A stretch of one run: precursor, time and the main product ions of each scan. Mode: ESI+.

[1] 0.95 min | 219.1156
| mass | Abund |
| ----- | ----- |
| 82.0674 | 9 |
| 90.0554 | 19 |
| 103.0738 | 9 |
| 142.0851 | 8 |
| 154.9415 | 5 |
| 162.9588 | 10 |
| 164.9434 | 7 |
| 176.9382 | 10 |
| 184.0936 | 5 |
| 186.9411 | 9 |
| 194.9454 | 15 |
| 202.1076 | 9 |
| 209.0678 | 5 |
| 217.1028 | 100 |

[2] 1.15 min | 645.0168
| mass | Abund |
| ----- | ----- |
| 80.9482 | 43 |
| 98.9949 | 32 |
| 256.9115 | 65 |
| 295.6892 | 31 |
| 430.0475 | 40 |
| 469.1854 | 47 |
| 492.8854 | 28 |
| 496.9233 | 57 |
| 498.1549 | 40 |
| 499.7547 | 28 |
| 536.9729 | 38 |
| 543.3127 | 35 |
| 557.0577 | 32 |
| 581.0112 | 28 |
| 625.8904 | 42 |
| 629.0621 | 29 |
| 636.4270 | 35 |
| 645.0198 | 100 |

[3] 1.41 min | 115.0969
| mass | Abund |
| ----- | ----- |
| 90.9478 | 59 |
| 97.0683 | 38 |
| 115.0941 | 100 |

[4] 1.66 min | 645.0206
| mass | Abund |
| ----- | ----- |
| 192.8995 | 39 |
| 204.9732 | 41 |
| 280.0127 | 100 |
| 366.7947 | 41 |
| 475.2296 | 39 |
| 491.0187 | 68 |
| 496.9963 | 33 |
| 522.0269 | 35 |
| 524.0865 | 54 |
| 535.3762 | 74 |
| 612.0990 | 43 |

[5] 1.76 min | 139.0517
| mass | Abund |
| ----- | ----- |
| 100.9911 | 3 |
| 113.0338 | 4 |
| 116.9703 | 3 |
| 117.0381 | 4 |
| 120.9926 | 4 |
| 122.0382 | 4 |
| 126.0445 | 17 |
| 133.0522 | 5 |
| 135.0508 | 3 |
| 139.0531 | 100 |

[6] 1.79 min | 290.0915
| mass | Abund |
| ----- | ----- |
| 132.0884 | 18 |
| 151.0289 | 23 |
| 176.8821 | 17 |
| 181.0384 | 28 |
| 188.8178 | 20 |
| 195.0610 | 33 |
| 212.9919 | 23 |
| 221.0644 | 25 |
| 231.0446 | 26 |
| 231.0852 | 100 |
| 239.0219 | 20 |
| 242.9426 | 22 |
| 247.0841 | 38 |
| 248.8972 | 24 |
| 252.9371 | 26 |
| 265.1004 | 43 |
| 266.9082 | 27 |
| 290.0921 | 58 |

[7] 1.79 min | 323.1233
| mass | Abund |
| ----- | ----- |
| 135.1124 | 5 |
| 160.9207 | 5 |
| 163.0333 | 5 |
| 176.0693 | 6 |
| 181.0374 | 11 |
| 189.0483 | 8 |
| 207.0549 | 13 |
| 208.0562 | 6 |
| 233.0735 | 17 |
| 251.0803 | 33 |
| 252.0858 | 10 |
| 267.2769 | 6 |
| 277.0965 | 100 |
| 278.0921 | 14 |
| 279.0936 | 11 |
| 279.8230 | 5 |
| 295.1047 | 15 |
| 321.0237 | 5 |

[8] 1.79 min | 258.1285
| mass | Abund |
| ----- | ----- |
| 87.0412 | 2 |
| 89.0172 | 2 |
| 89.0601 | 25 |
| 90.0633 | 4 |
| 133.0849 | 19 |
| 134.0901 | 16 |
| 148.0564 | 2 |
| 151.0969 | 3 |
| 152.1076 | 2 |
| 177.1120 | 7 |
| 178.1119 | 8 |
| 179.1220 | 3 |
| 195.1237 | 3 |
| 196.1210 | 4 |
| 239.1489 | 53 |
| 240.1513 | 100 |
| 241.1561 | 19 |

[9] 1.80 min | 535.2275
| mass | Abund |
| ----- | ----- |
| 141.0950 | 10 |
| 245.0680 | 7 |
| 261.0988 | 7 |
| 261.1313 | 23 |
| 292.9744 | 12 |
| 297.0931 | 100 |
| 298.1021 | 11 |
| 360.9062 | 5 |
| 402.0068 | 11 |
| 402.8035 | 8 |
| 406.0828 | 5 |
| 422.8877 | 5 |
| 438.9221 | 7 |
| 449.9855 | 9 |
| 474.2401 | 7 |
| 477.8885 | 9 |
| 479.5124 | 13 |
| 533.1784 | 8 |

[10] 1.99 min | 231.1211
| mass | Abund |
| ----- | ----- |
| 86.0963 | 8 |
| 110.1010 | 6 |
| 130.9731 | 8 |
| 146.0627 | 9 |
| 149.1332 | 8 |
| 158.9271 | 5 |
| 177.0922 | 7 |
| 189.0523 | 8 |
| 197.1645 | 8 |
| 216.0273 | 6 |
| 231.1204 | 100 |

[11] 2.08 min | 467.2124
| mass | Abund |
| ----- | ----- |
| 131.0084 | 12 |
| 163.1088 | 10 |
| 196.0876 | 10 |
| 196.9579 | 9 |
| 215.9561 | 10 |
| 240.0483 | 10 |
| 260.0229 | 10 |
| 286.1090 | 10 |
| 305.1559 | 27 |
| 342.0368 | 10 |
| 348.8267 | 11 |
| 408.7190 | 10 |
| 412.1600 | 10 |
| 441.2276 | 11 |
| 465.0948 | 13 |
| 465.1419 | 69 |
| 465.2036 | 11 |
| 467.2099 | 100 |

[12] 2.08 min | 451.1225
| mass | Abund |
| ----- | ----- |
| 75.0559 | 9 |
| 134.9476 | 11 |
| 190.9478 | 7 |
| 199.0954 | 11 |
| 215.1742 | 9 |
| 227.0165 | 7 |
| 252.9731 | 11 |
| 272.3055 | 7 |
| 331.1740 | 21 |
| 338.2001 | 8 |
| 358.8169 | 7 |
| 362.1615 | 10 |
| 366.9726 | 7 |
| 393.0928 | 11 |
| 429.1860 | 8 |
| 433.0181 | 10 |
| 449.1023 | 8 |
| 451.1193 | 100 |

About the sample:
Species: Homo sapiens
Mass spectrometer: maXis impact HD
Preparation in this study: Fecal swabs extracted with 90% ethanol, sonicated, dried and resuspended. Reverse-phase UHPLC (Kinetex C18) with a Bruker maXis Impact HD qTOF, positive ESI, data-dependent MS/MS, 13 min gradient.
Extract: 90% ethanol-water
Material: stool (fecal swab)
Method: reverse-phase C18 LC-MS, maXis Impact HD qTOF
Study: American Gut Phase 1 - Metabolomics
Keywords: human, stool, fecal, metabolome
